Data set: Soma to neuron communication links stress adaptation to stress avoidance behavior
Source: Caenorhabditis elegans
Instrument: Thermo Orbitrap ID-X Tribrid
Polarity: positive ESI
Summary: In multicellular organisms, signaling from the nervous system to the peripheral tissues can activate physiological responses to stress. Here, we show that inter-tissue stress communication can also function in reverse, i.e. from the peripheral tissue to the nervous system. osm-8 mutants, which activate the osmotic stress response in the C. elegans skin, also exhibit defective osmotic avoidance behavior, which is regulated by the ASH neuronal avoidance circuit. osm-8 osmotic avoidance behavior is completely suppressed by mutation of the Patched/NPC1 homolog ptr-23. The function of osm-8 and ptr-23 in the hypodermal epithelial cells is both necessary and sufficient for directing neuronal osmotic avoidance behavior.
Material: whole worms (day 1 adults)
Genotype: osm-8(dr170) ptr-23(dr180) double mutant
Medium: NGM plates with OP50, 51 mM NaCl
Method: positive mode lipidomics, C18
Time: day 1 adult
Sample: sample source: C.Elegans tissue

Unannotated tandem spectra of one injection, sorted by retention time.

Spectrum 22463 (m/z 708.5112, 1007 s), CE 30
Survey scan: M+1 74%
m/e: 663.4548,607.3904,567.5596,566.5583,551.3276,496.2598,495.2662,439.2068,264.0003,85.1011
I(rel): 32,92,11,19,90,12,100,15,8,13

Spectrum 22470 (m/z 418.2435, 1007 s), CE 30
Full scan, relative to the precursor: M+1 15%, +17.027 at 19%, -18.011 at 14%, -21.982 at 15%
m/e: 94.5832,88.1118,74.6589,64.8271
I(rel): 82,100,87,85

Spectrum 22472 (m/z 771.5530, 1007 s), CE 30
m/e: 771.5551,630.5858,630.3139,627.9483,352.2234,329.1343,194.9692,184.0743,149.8262,107.9110
I(rel): 94,47,39,32,30,30,28,100,26,32

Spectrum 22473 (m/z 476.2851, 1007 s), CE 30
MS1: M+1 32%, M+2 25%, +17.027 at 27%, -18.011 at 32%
m/e: 276.8027,197.9880,142.6574,141.5492,109.8286,82.5628
I(rel): 92,88,100,86,81,98

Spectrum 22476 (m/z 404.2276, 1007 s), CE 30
m/e: 202.7744,182.9564,150.4338,128.2270,88.1119,86.5961,78.1690,58.7540,52.3481
I(rel): 83,73,90,80,100,81,80,73,84

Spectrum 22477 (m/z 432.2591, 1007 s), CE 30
m/e: 409.7453,351.6009,136.7337,88.1122,70.4837,68.6616
I(rel): 51,59,48,100,46,46

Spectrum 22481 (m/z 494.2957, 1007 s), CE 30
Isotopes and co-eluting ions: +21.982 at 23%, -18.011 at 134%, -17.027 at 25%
m/e: 470.4152,192.3284,119.7024,84.4915,68.6998,65.4461
I(rel): 89,86,100,80,83,74

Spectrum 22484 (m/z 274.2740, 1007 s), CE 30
m/e: 274.2734,239.1279,113.0604,102.6886,54.7688,50.5556
I(rel): 100,15,14,12,14,12

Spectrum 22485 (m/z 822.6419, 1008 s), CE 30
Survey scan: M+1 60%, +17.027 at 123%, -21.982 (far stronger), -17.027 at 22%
m/e: 822.6423,311.7510,261.7118,186.0777,185.0766,184.0731,113.1429,86.0960
I(rel): 100,2,2,8,10,29,2,2

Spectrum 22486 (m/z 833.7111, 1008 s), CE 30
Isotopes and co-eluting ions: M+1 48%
m/e: 653.6276,592.5734,591.5709,320.0709,289.0866,240.1663,143.8780,125.9736,102.1275
I(rel): 10,4,33,4,4,5,4,4,100

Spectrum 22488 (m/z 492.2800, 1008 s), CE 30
m/e: 191.6152,144.2643,110.0648,102.1274,61.4321,59.0602,57.8397
I(rel): 67,67,60,100,58,78,62

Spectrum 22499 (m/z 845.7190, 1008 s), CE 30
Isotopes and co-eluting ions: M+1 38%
m/e: 602.5879,394.2427,250.2537,238.2535,204.1269,184.0724
I(rel): 40,17,95,28,18,100

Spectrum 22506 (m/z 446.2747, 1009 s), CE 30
m/e: 150.7127,141.7439,88.1119,55.4801
I(rel): 55,63,100,58

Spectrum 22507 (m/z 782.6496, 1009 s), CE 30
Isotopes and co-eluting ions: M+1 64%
m/e: 621.6015,605.6042,604.5986,603.5897,602.5870,591.5881,370.3703,269.2673,268.2638,252.2689,251.2562,250.2527,239.2566,238.2526,164.0083
I(rel): 5,9,3,23,7,6,2,5,9,2,51,100,8,19,2

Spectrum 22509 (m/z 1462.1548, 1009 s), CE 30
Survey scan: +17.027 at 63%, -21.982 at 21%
m/e: 592.5803,591.5710,392.2947,377.8807,353.3080,339.2903,325.2717,184.0733
I(rel): 11,100,6,5,6,29,7,45

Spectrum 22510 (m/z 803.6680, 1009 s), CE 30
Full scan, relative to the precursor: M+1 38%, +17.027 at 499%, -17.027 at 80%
m/e: 252.2603,251.2566,250.2536,185.0773,184.0730,86.0962
I(rel): 9,25,19,11,100,6

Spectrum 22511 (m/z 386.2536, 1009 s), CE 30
m/e: 269.8528,203.9445,136.9116,98.0386,90.1099
I(rel): 100,93,75,82,84

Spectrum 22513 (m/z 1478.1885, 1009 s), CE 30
m/e: 592.5726,591.5720,571.7889,184.0738
I(rel): 90,100,34,72

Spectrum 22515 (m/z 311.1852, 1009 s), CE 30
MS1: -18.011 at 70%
m/e: 279.7497,264.3200,233.1612,54.0322
I(rel): 100,82,85,84

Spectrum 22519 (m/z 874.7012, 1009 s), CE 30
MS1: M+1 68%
m/e: 816.6500,390.9209,194.4159,184.0732,165.2558,142.4168
I(rel): 4,5,4,100,4,4

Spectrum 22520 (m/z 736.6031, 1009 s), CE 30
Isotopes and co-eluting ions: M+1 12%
m/e: 707.5419,595.5754,594.5826,593.5757,86.1045,85.9947,85.1012
I(rel): 18,100,38,28,20,18,37

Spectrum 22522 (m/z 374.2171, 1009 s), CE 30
m/e: 110.8747,96.9106,78.9226,60.0295
I(rel): 91,96,90,100

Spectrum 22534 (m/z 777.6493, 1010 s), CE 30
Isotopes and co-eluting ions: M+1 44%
m/e: 275.7296,190.2725,184.0740,109.8113,101.2496
I(rel): 27,31,100,27,25

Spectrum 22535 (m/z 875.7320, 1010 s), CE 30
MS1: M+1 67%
m/e: 185.0764,184.0732,133.1049,114.0760
I(rel): 6,100,3,4

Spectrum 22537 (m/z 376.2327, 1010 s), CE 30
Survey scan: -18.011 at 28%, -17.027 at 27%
m/e: 265.8572,136.1095,102.9843,88.1118
I(rel): 99,89,87,100

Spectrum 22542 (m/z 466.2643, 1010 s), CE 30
m/e: 245.9186,135.9337,129.4518,124.6900,115.3879
I(rel): 85,87,94,100,80

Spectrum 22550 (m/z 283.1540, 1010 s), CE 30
m/e: 135.1167,108.2539,58.0701,51.8371,50.6965
I(rel): 100,76,96,95,95

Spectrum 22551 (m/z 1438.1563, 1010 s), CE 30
m/e: 591.5709,565.5581,453.7339,184.0735
I(rel): 81,55,35,100

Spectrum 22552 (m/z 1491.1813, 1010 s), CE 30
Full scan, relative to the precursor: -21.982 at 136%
m/e: 715.1050,714.5382,619.5627,592.5728,591.5696,565.4473,537.7669,184.0733
I(rel): 21,19,90,27,100,16,17,54

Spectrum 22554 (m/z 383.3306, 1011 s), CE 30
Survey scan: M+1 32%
m/e: 383.3297,286.9397,103.2455,68.4349,61.5559,56.0842
I(rel): 100,25,21,24,20,22

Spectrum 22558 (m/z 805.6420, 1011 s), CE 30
m/e: 591.5741,184.0735
I(rel): 23,100

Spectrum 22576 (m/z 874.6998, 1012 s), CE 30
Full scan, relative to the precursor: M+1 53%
m/e: 329.4312,185.0765,184.0734,128.8029
I(rel): 11,17,100,12

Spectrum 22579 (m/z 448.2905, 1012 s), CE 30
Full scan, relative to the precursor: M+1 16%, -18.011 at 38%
m/e: 339.0911,323.9840,111.2275,88.1119,65.6449
I(rel): 32,25,24,100,25

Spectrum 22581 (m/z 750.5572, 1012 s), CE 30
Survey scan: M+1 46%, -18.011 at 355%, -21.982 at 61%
m/e: 491.1689,425.6995,338.1247,217.0985,88.1119
I(rel): 5,5,5,5,100

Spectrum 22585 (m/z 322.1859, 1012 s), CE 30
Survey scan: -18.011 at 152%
m/e: 177.9166,133.8878,97.8384,92.5581,61.1314,58.6086,51.2857
I(rel): 100,89,85,80,92,93,86

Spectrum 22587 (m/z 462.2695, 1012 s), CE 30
m/e: 110.1084,102.1277,97.0643,88.1121,72.9847
I(rel): 38,73,48,100,35

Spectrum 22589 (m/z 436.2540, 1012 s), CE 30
m/e: 428.0272,167.0343,149.0229,84.0010,71.0855
I(rel): 10,22,100,11,23

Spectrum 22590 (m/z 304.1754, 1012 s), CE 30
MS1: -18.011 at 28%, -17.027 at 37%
m/e: 96.9695,63.0270,57.7047
I(rel): 92,100,90

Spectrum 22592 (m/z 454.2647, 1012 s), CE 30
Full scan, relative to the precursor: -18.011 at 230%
m/e: 277.8477,110.5656,94.6862,77.1235,75.1604,61.1678,56.0179
I(rel): 96,100,83,85,80,92,79

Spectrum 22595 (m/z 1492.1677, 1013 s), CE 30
m/e: 620.5710,619.5659,592.5743,591.5725,184.0740
I(rel): 84,100,66,89,41
